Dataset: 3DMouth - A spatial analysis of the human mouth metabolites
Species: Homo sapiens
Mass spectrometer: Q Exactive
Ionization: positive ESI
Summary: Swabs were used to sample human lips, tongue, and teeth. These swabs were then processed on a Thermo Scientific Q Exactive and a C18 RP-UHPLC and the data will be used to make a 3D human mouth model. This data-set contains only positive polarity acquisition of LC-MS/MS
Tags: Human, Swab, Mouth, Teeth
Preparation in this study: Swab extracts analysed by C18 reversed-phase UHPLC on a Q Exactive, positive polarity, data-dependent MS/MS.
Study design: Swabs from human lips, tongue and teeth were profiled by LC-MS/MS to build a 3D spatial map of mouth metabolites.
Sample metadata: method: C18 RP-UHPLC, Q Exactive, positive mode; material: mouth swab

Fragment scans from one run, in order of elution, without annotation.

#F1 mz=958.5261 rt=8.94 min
mass	abundance
87.0454	0.029
89.0611	0.065
95.0164	0.044
103.0757	1.000
104.0791	0.054
117.0926	0.024
133.0877	0.025
147.0472	0.070
147.1015	0.136
163.0628	0.025
167.0555	0.045
181.0714	0.049
195.0532	0.021
207.0899	0.029
225.0427	0.050
227.0257	0.024
237.0795	0.046
270.3153	0.038
299.0616	0.122
300.0675	0.035
447.3487	0.026

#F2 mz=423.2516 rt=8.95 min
mass	abundance
89.0611	0.178
103.0769	0.337
116.9721	0.214
116.9847	0.297
131.0019	0.193
145.0177	0.187
158.9972	0.322
170.9949	0.205
173.0106	0.494
174.9924	0.745
175.0081	0.165
176.9869	0.170
177.0055	0.367
181.0546	0.176
185.0133	0.242
187.0293	0.214
189.0056	0.796
191.0041	0.239
199.0263	0.191
203.0212	0.245
341.1985	0.417
343.1939	0.151
359.2089	1.000
360.2122	0.275
361.2043	0.371
377.2200	0.575
378.2238	0.149
379.2143	0.188

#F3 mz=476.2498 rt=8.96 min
mass	abundance
83.0865	0.033
85.0771	0.027
89.0609	0.043
90.9781	0.142
91.0587	0.022
103.0769	0.112
110.0482	0.029
111.0454	0.093
118.1609	0.022
155.0702	0.736
156.0749	0.035
173.0814	0.186
192.1266	0.024
195.1267	0.028
200.2371	0.487
201.2446	0.099
217.1098	0.102
311.2942	1.000
363.1773	0.032
389.1879	0.103
433.2069	0.488
434.2184	0.141

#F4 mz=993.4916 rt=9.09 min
mass	abundance
87.0452	0.023
89.0603	0.107
95.0173	0.073
103.0758	1.000
104.0803	0.046
133.0869	0.029
147.0491	0.069
147.1037	0.113
195.0523	0.020
225.0457	0.024
993.4914	0.132

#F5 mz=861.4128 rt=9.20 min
mass	abundance
77.0067	0.026
87.0453	0.033
89.0602	0.093
91.0587	0.027
95.0164	0.060
103.0757	1.000
104.0791	0.051
117.0926	0.028
133.0874	0.039
147.0472	0.073
147.1015	0.139
167.0555	0.051
195.0527	0.031
225.0437	0.045
299.0662	0.028
447.3537	0.025
861.4131	0.547

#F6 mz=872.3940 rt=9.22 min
mass	abundance
87.0446	0.039
89.0602	0.184
91.0579	0.322
93.0371	0.026
95.0163	0.053
103.0757	0.977
104.0791	0.051
117.0912	0.039
133.0860	0.079
147.0475	0.065
147.1015	0.156
149.0448	0.159
167.0553	0.286
168.0559	0.037
225.0428	0.086
299.0616	0.031
324.9857	0.071
325.9880	0.026
341.0173	0.084
342.9955	0.114
343.9979	0.044
359.0282	1.000
360.0288	0.326
361.0260	0.112
429.0886	0.288
430.0896	0.129
431.0854	0.047
447.3451	0.033

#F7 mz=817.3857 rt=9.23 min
mass	abundance
77.0066	0.029
87.0446	0.042
89.0602	0.118
91.0588	0.025
95.0164	0.069
103.0757	1.000
104.0802	0.094
117.0926	0.029
133.0878	0.051
147.0472	0.092
147.1016	0.147
167.0574	0.029
191.0762	0.030
195.0533	0.023
225.0430	0.052
285.0148	0.029
299.0680	0.040
535.3173	0.025
817.3864	0.933

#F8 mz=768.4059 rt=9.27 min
mass	abundance
87.0446	0.029
89.0602	0.047
95.0163	0.036
103.0757	1.000
104.0790	0.046
115.0756	0.028
147.0471	0.121
147.1015	0.173
149.0447	0.066
159.1015	0.021
163.0604	0.023
167.0553	0.115
181.0711	0.039
191.0732	0.042
195.0502	0.028
207.0865	0.035
225.0428	0.055
237.0790	0.094
238.0798	0.021
249.0793	0.027
299.0613	0.117
300.0623	0.035
311.0977	0.047

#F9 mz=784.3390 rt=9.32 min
mass	abundance
87.0454	0.040
89.0602	0.140
91.0578	0.311
95.0173	0.048
103.0757	1.000
104.0802	0.057
133.0698	0.029
133.0875	0.053
147.0470	0.062
147.1014	0.181
149.0448	0.134
167.0553	0.220
195.0535	0.027
225.0425	0.097
227.0255	0.033
324.9854	0.054
341.0240	0.072
342.0249	0.027
343.0036	0.102
358.9650	0.028
359.0280	0.868
360.0284	0.271
361.0266	0.097
371.0713	0.027
429.0882	0.299
430.0893	0.145
431.0868	0.059
447.3443	0.046

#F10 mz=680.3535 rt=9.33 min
mass	abundance
89.0603	0.033
91.0579	0.023
95.0163	0.023
103.0757	1.000
104.0790	0.051
147.0474	0.032
147.1015	0.256
149.0447	0.031
163.0602	0.023
167.0553	0.068
181.0736	0.043
207.0867	0.061
225.0425	0.051
237.0789	0.119
238.0798	0.023
255.0897	0.025
281.1049	0.021
299.0613	0.065
311.0973	0.050

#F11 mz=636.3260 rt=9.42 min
mass	abundance
89.0602	0.030
91.0578	0.024
103.0757	1.000
104.0802	0.054
147.1014	0.138
149.0450	0.032
163.0604	0.032
167.0553	0.062
181.0713	0.062
207.0868	0.026
225.0424	0.049
237.0790	0.123
238.0801	0.023
251.1122	0.029
255.0899	0.026
299.0618	0.040
311.0977	0.077
312.0989	0.024

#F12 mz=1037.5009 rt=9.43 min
mass	abundance
87.0452	0.032
89.0603	0.104
95.0171	0.065
103.0757	1.000
104.0800	0.034
133.0866	0.041
147.0486	0.030
147.1034	0.123
195.0534	0.021
1037.4863	0.108
